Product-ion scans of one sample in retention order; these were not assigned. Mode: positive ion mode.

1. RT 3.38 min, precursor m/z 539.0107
537.235 → 100;
529.652 → 41;
480.986 → 41;
431.662 → 41;
425.154 → 38;
417.012 → 39;
413.091 → 39;
367.826 → 42;
326.994 → 37;
253.850 → 46

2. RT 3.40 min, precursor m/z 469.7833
468.260 → 57;
467.810 → 66;
467.296 → 51;
461.262 → 100;
434.798 → 59;
432.845 → 51;
411.955 → 56;
401.293 → 52;
363.401 → 59;
133.937 → 51

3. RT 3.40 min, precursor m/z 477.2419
477.236 → 100;
473.764 → 50;
447.188 → 41;
427.048 → 41;
416.910 → 43;
411.031 → 40;
410.035 → 39;
391.834 → 37;
248.099 → 41;
226.083 → 39

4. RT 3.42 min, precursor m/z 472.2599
472.257 → 100;
469.844 → 30;
461.268 → 40;
435.010 → 35;
424.162 → 34;
423.838 → 31;
422.132 → 28;
343.097 → 32;
325.043 → 33;
311.015 → 28

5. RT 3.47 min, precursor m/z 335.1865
335.186 → 100;
333.188 → 52;
332.164 → 55;
323.320 → 52;
314.139 → 56;
294.909 → 52;
272.011 → 60;
256.950 → 52;
252.090 → 50;
220.177 → 55

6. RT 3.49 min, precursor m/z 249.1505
249.150 → 100;
227.951 → 49;
226.921 → 52;
212.044 → 45;
192.068 → 49;
188.863 → 44;
156.989 → 49;
142.022 → 57;
113.963 → 43;
100.990 → 42

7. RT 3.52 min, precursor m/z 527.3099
524.824 → 100;
483.114 → 53;
451.474 → 60;
428.971 → 58;
325.108 → 53;
302.822 → 52;
298.162 → 51;
208.978 → 50;
177.114 → 63;
95.867 → 51

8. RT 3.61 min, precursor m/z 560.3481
536.501 → 100;
529.656 → 61;
528.504 → 60;
518.513 → 74;
478.815 → 61;
459.770 → 63;
309.203 → 72;
277.927 → 67;
243.162 → 69;
189.090 → 65

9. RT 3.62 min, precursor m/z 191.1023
189.139 → 42;
187.062 → 50;
173.090 → 56;
161.990 → 48;
156.972 → 42;
151.042 → 43;
147.949 → 100;
144.959 → 61;
102.969 → 41;
95.093 → 50

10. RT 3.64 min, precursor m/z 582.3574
582.353 → 100;
533.809 → 33;
532.624 → 29;
516.141 → 33;
512.134 → 36;
331.203 → 35;
330.975 → 28;
309.193 → 28;
286.081 → 29;
192.079 → 30

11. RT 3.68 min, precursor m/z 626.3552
626.348 → 100;
623.877 → 100;
615.977 → 57;
609.202 → 55;
572.273 → 60;
534.104 → 65;
508.036 → 55;
415.282 → 61;
257.918 → 58;
254.145 → 65

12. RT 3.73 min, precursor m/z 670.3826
668.389 → 100;
667.895 → 52;
660.890 → 56;
656.110 → 59;
558.517 → 49;
552.865 → 50;
498.602 → 49;
429.255 → 50;
275.095 → 53;
138.077 → 47

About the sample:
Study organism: Homo sapiens
MS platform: maXis
Study: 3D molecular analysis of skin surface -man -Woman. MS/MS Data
